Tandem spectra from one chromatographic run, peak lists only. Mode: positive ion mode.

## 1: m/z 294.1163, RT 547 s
{"msms": [[79.0532,86],[81.0686,155],[95.0482,89],[107.0486,164],[121.0654,151],[123.0425,111],[125.0601,1000],[129.0674,162],[149.0581,207],[154.0760,114],[157.1009,88],[167.0707,982],[169.1006,170],[182.0712,94],[185.0968,305],[195.0808,265],[197.0928,114],[213.0898,615],[223.0772,129],[231.1016,129],[241.0886,289],[259.0941,107]]}

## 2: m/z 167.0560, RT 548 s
{"msms": [[66.0505,65],[69.0705,58],[77.0383,556],[78.0414,68],[79.0537,1000],[79.0965,58],[81.0357,57],[81.0711,321],[91.0513,210],[93.0695,155],[97.0649,258],[103.0508,138],[105.0426,117],[105.0734,55],[107.0480,203],[108.0689,102],[121.0655,106],[125.0558,140],[152.0629,64],[153.0688,64],[165.0685,73]]}

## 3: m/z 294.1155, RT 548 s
{"msms": [[79.0533,149],[81.0694,120],[107.0488,142],[121.0644,130],[123.0430,84],[125.0596,701],[149.0601,183],[154.0751,94],[157.0995,104],[167.0709,1000],[168.0679,108],[169.0999,175],[182.0720,80],[185.0983,308],[195.0806,286],[197.0971,118],[213.0918,551],[214.1076,88],[231.0978,85],[241.0902,180],[242.0950,87],[259.0903,94]]}

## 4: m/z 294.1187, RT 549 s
{"msms": [[79.0545,73],[81.0691,103],[95.0494,91],[107.0521,70],[121.0656,139],[125.0604,852],[129.0655,156],[143.0836,75],[149.0578,148],[154.0736,78],[167.0710,1000],[168.0817,120],[169.0966,180],[185.0987,249],[195.0807,231],[197.0950,88],[199.0677,76],[213.0913,511],[214.0978,86],[223.0879,68],[231.1044,165],[241.0859,255]]}

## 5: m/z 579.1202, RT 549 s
{"msms": [[73.0338,75],[82.0332,59],[99.0412,54],[109.0250,80],[127.0404,155],[167.0673,54],[173.0752,70],[211.1435,62],[231.0737,56],[275.0887,55],[327.1596,66],[330.1362,61],[331.0794,1000],[332.0781,218],[332.1474,61],[341.2272,57],[509.1860,54]]}

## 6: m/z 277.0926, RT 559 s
{"msms": [[79.0525,485],[81.0695,399],[95.0501,426],[107.0486,339],[109.0645,295],[123.0445,285],[125.0586,460],[128.0621,302],[129.0685,497],[141.0705,357],[142.0789,247],[143.0828,287],[154.0795,383],[157.1035,445],[167.0851,584],[169.0995,336],[171.0806,261],[185.0946,1000],[195.0836,347],[213.0889,860],[231.1019,332],[241.0837,254]]}

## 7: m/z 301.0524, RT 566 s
{"msms": [[93.0664,55],[125.0642,81],[182.0868,56],[286.0466,1000],[287.0465,116]]}

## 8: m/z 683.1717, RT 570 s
{"msms": [[106.9504,56],[149.0961,110],[207.0641,265],[243.0865,61],[315.0857,1000],[316.0903,200],[369.1037,54],[488.1479,90],[517.1240,68]]}

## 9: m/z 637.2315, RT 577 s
{"msms": [[149.0962,136],[177.0618,56],[190.0651,53],[221.0788,1000],[221.1557,48],[222.0865,96],[223.1277,77],[241.1571,95],[325.1206,64],[397.1106,158],[399.1697,47],[472.1651,45]]}

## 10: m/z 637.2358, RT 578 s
{"msms": [[149.0974,94],[207.0709,58],[221.0804,1000],[222.0830,184],[223.0898,59],[313.1667,45],[325.1355,93],[369.1382,40],[397.1074,124],[399.1723,66]]}

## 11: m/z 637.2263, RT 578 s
{"msms": [[149.0948,126],[177.0549,63],[177.0925,52],[207.0594,41],[219.0896,43],[221.0813,1000],[222.0827,142],[294.1777,42],[325.1234,75],[329.2276,66],[397.1172,107],[399.1616,84],[413.1920,43]]}

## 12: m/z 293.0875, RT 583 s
{"msms": [[67.0517,156],[69.0313,170],[79.0537,215],[81.0693,167],[91.0564,283],[105.0682,148],[107.0854,689],[109.0637,159],[117.0678,152],[121.0627,169],[123.0449,129],[127.0424,129],[131.0832,185],[135.0798,1000],[136.0818,211],[145.1090,128],[147.0840,195],[163.0772,136],[173.0968,127],[187.0762,139],[201.0939,127],[215.0656,140]]}

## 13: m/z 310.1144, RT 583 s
{"msms": [[91.0531,163],[107.0862,368],[119.0822,99],[121.0625,119],[123.0413,131],[125.0636,146],[131.0852,149],[135.0797,1000],[139.0394,99],[145.1037,98],[147.0778,169],[159.0827,108],[163.0745,227],[167.0732,107],[175.0810,167],[185.0981,104],[187.0792,107],[189.0925,109],[191.0685,112],[201.0881,148],[215.0699,159],[229.0837,199]]}

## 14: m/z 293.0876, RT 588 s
{"msms": [[81.0698,185],[83.0124,199],[91.0549,120],[107.0857,138],[109.0645,189],[109.1004,275],[111.0443,205],[119.0849,369],[123.0448,165],[123.0768,98],[135.0819,203],[137.0591,427],[137.0941,138],[145.0995,124],[147.0807,1000],[148.0847,97],[151.0752,109],[165.0901,343],[175.0759,214],[187.0775,113],[193.0863,145],[201.0860,111]]}

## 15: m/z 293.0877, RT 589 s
{"msms": [[81.0696,153],[83.0132,161],[91.0535,192],[105.0691,104],[107.0854,149],[109.0649,202],[109.1014,295],[111.0439,180],[119.0847,319],[123.0422,167],[125.0598,113],[131.0867,112],[135.0797,148],[137.0600,265],[137.0939,100],[145.1016,102],[147.0807,1000],[151.0760,116],[159.0789,112],[165.0904,263],[175.0754,330],[187.0735,120]]}

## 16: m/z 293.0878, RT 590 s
{"msms": [[81.0691,136],[83.0132,120],[91.0531,155],[105.0694,114],[107.0847,164],[109.0635,181],[109.1010,251],[111.0446,153],[119.0862,260],[123.0440,135],[135.0803,162],[137.0604,372],[137.0931,132],[147.0811,1000],[148.0846,96],[151.0763,107],[159.0800,107],[165.0909,236],[175.0755,234],[187.0743,103],[193.0850,130],[201.0913,94]]}

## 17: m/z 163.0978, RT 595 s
{"msms": [[77.0398,95],[79.0538,94],[91.0536,153],[107.0494,1000],[108.0535,107],[115.0497,49]]}

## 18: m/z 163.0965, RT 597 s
{"msms": [[77.0380,136],[79.0534,73],[91.0510,46],[107.0485,1000],[108.0493,110]]}

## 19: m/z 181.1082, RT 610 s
{"msms": [[69.0703,193],[77.0387,177],[79.0532,400],[81.0701,216],[83.0462,78],[91.0539,344],[93.0699,749],[94.0723,103],[95.0850,387],[97.0631,79],[105.0692,388],[107.0460,101],[107.0860,1000],[111.0456,133],[119.0860,82],[121.0660,181],[121.1033,434],[133.0965,74],[135.1185,565],[139.0758,94],[145.1002,202],[163.1122,269]]}

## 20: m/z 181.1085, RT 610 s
{"msms": [[67.0525,108],[77.0390,270],[79.0546,400],[81.0687,337],[91.0546,417],[93.0700,997],[95.0860,296],[97.0622,102],[105.0696,336],[107.0852,1000],[111.0463,156],[117.0706,104],[119.0856,179],[120.0909,111],[121.0656,237],[121.1011,539],[125.0628,102],[135.1154,621],[139.0758,139],[145.1019,141],[163.1114,310],[164.1131,102]]}

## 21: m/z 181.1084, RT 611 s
{"msms": [[67.0550,81],[69.0674,145],[77.0403,103],[79.0544,278],[81.0692,219],[91.0534,336],[93.0704,629],[94.0771,115],[95.0860,259],[97.0648,131],[105.0696,258],[107.0853,1000],[108.0913,114],[109.0985,62],[111.0763,83],[119.0865,105],[121.0640,141],[121.1001,431],[135.0823,68],[135.1165,566],[145.1005,169],[163.1132,267]]}

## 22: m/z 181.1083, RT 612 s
{"msms": [[77.0367,117],[79.0550,394],[81.0717,154],[83.0831,58],[91.0531,282],[93.0693,604],[95.0852,341],[105.0685,160],[107.0856,1000],[108.0933,60],[111.0432,64],[117.0718,80],[119.0845,165],[121.0632,250],[121.1015,284],[125.0567,77],[135.0766,60],[135.1172,496],[136.1224,84],[139.0762,67],[145.1008,159],[163.1106,289]]}

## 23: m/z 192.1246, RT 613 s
{"msms": [[72.0435,101],[91.0546,388],[109.0632,102],[119.0489,1000]]}

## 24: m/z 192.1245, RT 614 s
{"msms": [[65.0387,83],[72.0449,117],[91.0535,510],[100.0771,56],[109.0642,78],[119.0502,1000],[120.0540,72]]}

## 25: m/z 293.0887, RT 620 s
{"msms": [[67.0542,68],[81.0691,149],[83.0114,147],[83.0484,83],[93.0692,115],[95.0510,83],[97.0297,67],[97.0648,86],[109.0650,171],[109.0997,272],[111.0439,269],[119.0844,176],[123.0411,185],[125.0577,124],[131.0844,73],[137.0608,235],[137.0943,103],[147.0804,1000],[148.0828,126],[165.0915,173],[175.0765,168],[193.0846,134]]}

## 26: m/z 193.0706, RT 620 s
{"msms": [[67.0552,63],[72.0425,55],[81.0656,50],[91.0540,545],[92.0552,108],[95.0043,45],[95.0837,53],[107.0854,52],[109.0661,89],[119.0494,1000],[120.0538,108]]}

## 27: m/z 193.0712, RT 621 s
{"msms": [[67.0562,90],[72.0424,55],[72.0875,69],[91.0549,672],[92.0553,72],[109.0613,76],[119.0504,1000],[120.0541,104],[120.0757,80],[135.0399,128]]}

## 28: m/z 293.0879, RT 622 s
{"msms": [[79.0549,78],[81.0701,157],[83.0114,124],[91.0550,108],[93.0689,112],[95.0479,99],[95.0861,71],[97.0286,86],[97.0642,73],[109.0650,146],[109.1012,375],[111.0443,222],[119.0867,255],[123.0440,143],[125.0600,134],[137.0607,352],[137.0948,157],[147.0804,1000],[148.0828,122],[165.0894,297],[175.0759,173],[193.0848,126]]}

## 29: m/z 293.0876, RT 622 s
{"msms": [[67.0539,60],[81.0695,112],[83.0125,126],[83.0491,92],[91.0543,97],[93.0692,91],[95.0486,97],[109.0649,141],[109.1014,281],[111.0459,142],[113.0214,62],[119.0858,233],[123.0435,186],[125.0614,107],[137.0601,333],[137.0914,95],[147.0803,1000],[148.0836,108],[151.0743,68],[165.0910,294],[175.0741,190],[193.0869,100]]}

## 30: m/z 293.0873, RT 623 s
{"msms": [[67.0528,82],[81.0698,139],[83.0115,117],[91.0538,120],[95.0493,97],[95.0848,68],[109.0651,175],[109.1011,339],[111.0443,176],[119.0858,277],[121.0627,66],[123.0443,196],[125.0596,93],[129.0710,68],[137.0600,296],[137.0930,143],[147.0798,1000],[148.0831,107],[151.0752,66],[165.0914,278],[175.0754,194],[193.0859,116]]}

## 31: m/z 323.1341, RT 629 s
{"msms": [[67.0520,58],[83.0484,1000],[84.0509,126],[105.0657,74],[109.0650,47],[117.0703,59],[127.0331,52],[145.0624,69],[159.0802,44],[163.0746,112],[175.0702,52],[183.1239,44],[191.0014,59],[259.1910,63]]}

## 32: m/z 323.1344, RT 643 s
{"msms": [[83.0490,1000],[84.0534,54],[93.0680,54],[125.0237,114],[136.0874,98],[137.0997,82],[149.0941,134]]}

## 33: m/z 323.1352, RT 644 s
{"msms": [[83.0488,1000],[84.0524,48],[125.0240,113],[136.0880,79],[137.0970,54],[149.0962,128],[150.0986,51],[161.0570,70]]}

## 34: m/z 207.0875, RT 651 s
{"msms": [[69.0889,73],[105.0725,69],[115.0540,95],[121.0651,117],[129.0326,97],[131.0471,108],[132.0555,168],[133.0637,268],[134.0658,58],[134.0899,53],[145.0653,62],[147.0773,82],[149.0591,76],[150.0643,52],[151.0733,86],[161.0590,1000],[162.0644,109],[163.0772,112],[175.0710,68],[176.0794,475],[177.0483,114],[177.0891,107]]}

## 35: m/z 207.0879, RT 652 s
{"msms": [[91.0508,103],[105.0711,120],[106.0424,49],[115.0519,78],[117.0668,105],[121.0656,119],[131.0495,230],[132.0600,87],[133.0658,385],[134.0674,87],[145.0679,89],[147.0826,91],[149.0589,102],[151.0794,94],[160.0625,55],[161.0600,1000],[162.0660,115],[163.0736,79],[175.0759,147],[176.0843,720],[177.0547,208],[177.0881,162]]}

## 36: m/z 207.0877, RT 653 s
{"msms": [[91.0538,79],[103.0548,54],[105.0714,134],[115.0539,102],[121.0647,94],[129.0335,49],[131.0494,94],[132.0546,66],[133.0653,331],[134.0724,43],[145.0652,51],[146.0701,45],[147.0794,45],[149.0596,127],[151.0780,41],[161.0599,1000],[162.0636,169],[163.0767,77],[175.0742,100],[176.0826,729],[177.0530,162],[177.0848,112]]}

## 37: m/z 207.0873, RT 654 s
{"msms": [[91.0539,76],[103.0535,65],[105.0696,158],[115.0541,107],[121.0652,78],[129.0343,62],[131.0493,112],[132.0546,46],[133.0652,354],[134.0700,42],[145.0644,69],[146.0743,43],[147.0800,48],[149.0599,132],[151.0775,48],[161.0596,1000],[162.0629,169],[163.0756,63],[175.0746,83],[176.0825,759],[177.0540,175],[177.0843,123]]}

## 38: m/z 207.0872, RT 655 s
{"msms": [[91.0537,70],[103.0536,64],[105.0702,124],[115.0535,108],[121.0646,86],[131.0490,86],[132.0569,45],[133.0640,375],[145.0660,67],[146.0721,50],[147.0781,55],[149.0600,163],[151.0748,42],[161.0597,1000],[162.0627,150],[163.0741,74],[175.0760,78],[176.0834,665],[177.0556,169],[177.0822,103],[192.0767,47]]}

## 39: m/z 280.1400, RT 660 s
{"msms": [[81.0338,134],[97.0288,166],[105.0704,436],[109.0625,99],[111.0446,111],[119.0874,191],[129.0721,93],[131.0817,122],[133.0640,1000],[134.0718,100],[135.0788,267],[137.0591,205],[145.0676,90],[147.0800,646],[148.0844,221],[149.0961,103],[151.0773,136],[159.0794,96],[171.1175,120],[199.1102,190],[227.1079,200],[245.1188,140]]}

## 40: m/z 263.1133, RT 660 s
{"msms": [[79.0541,239],[81.0335,495],[81.0695,246],[91.0548,254],[97.0286,602],[105.0702,897],[107.0848,361],[109.0638,215],[117.0688,414],[119.0863,378],[129.0713,330],[131.0844,306],[133.0661,1000],[135.0808,299],[137.0576,317],[143.0854,260],[146.0750,264],[147.0801,873],[148.0894,231],[159.0769,209],[171.1203,212],[199.1108,313]]}

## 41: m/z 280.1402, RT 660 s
{"msms": [[81.0319,456],[95.0511,127],[97.0272,250],[105.0691,408],[117.0700,143],[129.0688,239],[131.0876,245],[133.0655,1000],[134.0683,129],[135.0804,375],[137.0598,339],[146.0723,202],[147.0796,867],[148.0820,254],[151.0755,140],[159.0817,177],[171.1158,192],[177.0905,117],[181.1068,123],[199.1120,332],[227.1079,273],[245.1096,155]]}

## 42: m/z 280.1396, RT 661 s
{"msms": [[81.0328,281],[95.0487,94],[97.0290,185],[105.0698,305],[119.0842,153],[129.0711,129],[131.0847,99],[133.0651,1000],[134.0688,91],[135.0799,274],[137.0597,265],[146.0714,197],[147.0806,770],[148.0856,134],[151.0781,98],[159.0816,107],[171.1173,87],[177.0907,131],[181.1007,83],[199.1112,364],[227.1072,199],[245.1129,163]]}

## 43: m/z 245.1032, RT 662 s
{"msms": [[79.0536,239],[81.0328,325],[81.0706,228],[91.0540,465],[97.0289,406],[105.0694,1000],[107.0860,131],[117.0695,177],[119.0857,255],[128.0610,133],[129.0695,388],[131.0854,173],[133.0641,871],[135.0773,195],[137.0605,215],[143.0858,199],[145.0659,152],[146.0722,377],[147.0794,405],[156.0944,219],[166.0788,138],[199.1122,179]]}

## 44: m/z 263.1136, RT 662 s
{"msms": [[79.0541,199],[81.0328,504],[81.0698,147],[91.0540,311],[93.0710,154],[95.0492,192],[97.0290,491],[105.0698,933],[107.0857,222],[117.0704,229],[119.0851,371],[129.0697,372],[131.0847,332],[133.0657,1000],[135.0799,344],[137.0589,191],[143.0850,198],[146.0723,260],[147.0802,643],[148.0866,216],[171.1163,150],[199.1124,281]]}

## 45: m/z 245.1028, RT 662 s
{"msms": [[79.0530,198],[81.0340,289],[81.0694,288],[91.0538,393],[97.0291,343],[105.0694,1000],[117.0700,252],[119.0841,256],[128.0618,164],[129.0701,428],[131.0851,217],[133.0650,852],[135.0787,142],[137.0587,164],[143.0864,176],[145.0637,193],[146.0729,280],[147.0810,414],[156.0917,201],[166.0773,152],[184.0884,162],[199.1115,239]]}

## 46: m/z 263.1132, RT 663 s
{"msms": [[81.0330,483],[81.0691,150],[91.0543,251],[95.0489,166],[97.0287,469],[105.0699,1000],[107.0857,190],[109.0634,133],[117.0701,187],[119.0861,304],[129.0693,327],[131.0850,244],[133.0654,979],[135.0808,283],[137.0611,192],[143.0869,175],[146.0723,341],[147.0805,589],[148.0864,182],[171.1147,164],[181.1001,134],[199.1101,331]]}

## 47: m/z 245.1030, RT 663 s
{"msms": [[79.0537,246],[81.0325,472],[81.0689,383],[91.0542,393],[97.0282,398],[105.0697,1000],[117.0703,222],[119.0852,321],[129.0697,365],[131.0838,150],[133.0642,907],[135.0803,167],[137.0594,208],[143.0857,260],[145.0635,161],[146.0722,285],[147.0806,353],[156.0919,223],[166.0769,119],[181.1001,120],[184.0867,177],[199.1112,198]]}

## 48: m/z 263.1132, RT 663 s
{"msms": [[79.0543,165],[81.0334,392],[81.0694,184],[91.0534,260],[93.0692,140],[95.0488,187],[97.0286,433],[105.0693,820],[107.0856,121],[117.0703,167],[119.0852,300],[129.0696,317],[131.0847,194],[133.0650,1000],[135.0807,243],[137.0594,168],[143.0836,174],[145.0640,154],[146.0720,285],[147.0800,576],[148.0873,176],[199.1102,252]]}

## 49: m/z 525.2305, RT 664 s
{"msms": [[81.0346,43],[95.0473,47],[133.0660,325],[135.0818,44],[137.0600,175],[147.0809,172],[151.0726,61],[195.1007,155],[199.1121,100],[227.1087,83],[245.1176,1000],[246.1234,138],[263.1257,169],[264.1368,60]]}

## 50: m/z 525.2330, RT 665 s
{"msms": [[81.0328,53],[95.0487,63],[133.0649,292],[134.0690,64],[135.0819,46],[137.0585,116],[147.0798,138],[148.0830,46],[151.0717,43],[177.0896,60],[195.0995,191],[199.1072,57],[227.1084,96],[245.1157,1000],[246.1195,143],[263.1264,122]]}

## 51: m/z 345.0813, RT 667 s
{"msms": [[67.0484,93],[83.0853,110],[125.0973,108],[136.0275,110],[212.0364,108],[284.0684,277],[312.0590,1000],[313.0599,295],[329.0623,93],[330.0717,960],[330.1659,120],[331.0756,251]]}

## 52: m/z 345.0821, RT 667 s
{"msms": [[125.1012,54],[131.0939,68],[145.0591,56],[193.0894,67],[266.0460,55],[284.0622,385],[284.1020,85],[285.0638,89],[293.7679,53],[312.0613,878],[313.0648,172],[315.0658,102],[330.0755,1000],[331.0748,90]]}

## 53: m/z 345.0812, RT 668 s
{"msms": [[93.0762,72],[97.0977,92],[111.0796,89],[223.1327,60],[284.0642,280],[285.0595,109],[302.0662,54],[312.0605,999],[312.2647,53],[313.0595,303],[314.0468,59],[327.0954,59],[329.0659,71],[330.0724,1000],[331.0924,136]]}

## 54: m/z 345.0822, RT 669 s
{"msms": [[69.0792,47],[93.0666,60],[107.0903,45],[109.0663,71],[151.0420,59],[237.1429,40],[284.0660,259],[285.0705,83],[293.2119,40],[312.0638,588],[313.0812,42],[314.0825,76],[315.0608,42],[329.0672,52],[329.1155,60],[330.0718,1000],[331.0742,166],[332.0865,58]]}

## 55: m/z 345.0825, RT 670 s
{"msms": [[95.0146,82],[107.0831,93],[123.0773,72],[193.0742,57],[284.0694,425],[285.0754,66],[286.0195,58],[300.2454,61],[312.0629,801],[313.0613,176],[314.0678,67],[315.0428,59],[329.0636,82],[330.0692,1000],[331.0750,125],[332.0674,70]]}

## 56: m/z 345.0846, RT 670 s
{"msms": [[83.0842,104],[95.0813,75],[107.0910,87],[284.0662,364],[312.0628,1000],[313.0682,131],[330.0731,764],[331.0758,214],[332.0674,114]]}

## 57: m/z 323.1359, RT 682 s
{"msms": [[58.0724,40],[83.0488,1000],[84.0537,69],[93.0717,54],[107.0855,67],[125.0223,138],[133.0616,75],[133.1019,56],[135.0823,40],[136.0892,124],[137.0945,42],[149.0978,142],[161.0569,42],[163.0760,64],[183.0659,68],[189.0544,54],[263.1565,44]]}

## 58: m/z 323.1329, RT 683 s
{"msms": [[83.0495,1000],[84.0515,91],[93.0678,56],[109.0283,62],[121.0664,63],[123.0808,47],[125.0268,167],[127.0390,52],[133.0665,64],[136.0865,87],[137.0957,75],[149.0945,169],[163.0774,55],[165.0417,41],[174.0693,41],[175.0685,53],[183.0713,50],[189.0519,51],[201.1006,60],[245.1162,47]]}

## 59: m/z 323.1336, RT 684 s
{"msms": [[83.0485,1000],[84.0499,81],[85.0633,50],[93.0680,64],[109.0272,82],[125.0206,192],[133.0628,53],[136.0893,85],[137.0989,42],[145.0574,44],[149.0993,108],[161.0582,40],[181.0928,42],[183.0691,44],[263.1392,52]]}

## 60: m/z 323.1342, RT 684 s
{"msms": [[79.0551,51],[83.0488,1000],[84.0511,67],[109.0314,47],[125.0230,147],[133.0642,52],[136.0909,114],[149.0946,179],[161.0542,42],[163.0772,45]]}

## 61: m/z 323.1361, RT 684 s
{"msms": [[83.0482,1000],[109.0250,60],[121.0646,42],[125.0238,134],[133.0666,52],[136.0883,97],[149.0952,117],[163.0689,48],[183.0670,46],[187.0685,43],[189.0536,40]]}

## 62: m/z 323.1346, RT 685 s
{"msms": [[83.0491,1000],[84.0527,140],[85.0678,43],[105.0740,63],[117.0688,44],[121.0684,44],[123.0411,45],[125.0229,254],[125.0971,80],[128.0786,47],[135.0774,60],[135.1027,52],[136.0878,165],[137.0962,41],[149.0945,229],[161.0566,83],[164.0764,41],[173.0551,52],[183.0620,75],[189.0595,47],[201.0910,42]]}

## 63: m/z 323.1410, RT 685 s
{"msms": [[79.0512,49],[83.0490,1000],[84.0561,89],[95.0525,55],[109.0302,76],[109.0855,56],[121.0649,60],[125.0234,250],[129.0675,73],[131.0873,61],[135.1167,79],[136.0881,176],[137.0978,52],[141.0667,59],[147.0795,73],[149.0964,260],[151.0746,91],[161.0636,61],[163.0752,168],[171.1245,81],[221.0156,50],[245.1136,55]]}

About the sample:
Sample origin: Eremophila punicea
Mass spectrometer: micrOTOF-Q II
Phylogenetic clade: h10
Material: leaf extract
Setting: eremean
Title: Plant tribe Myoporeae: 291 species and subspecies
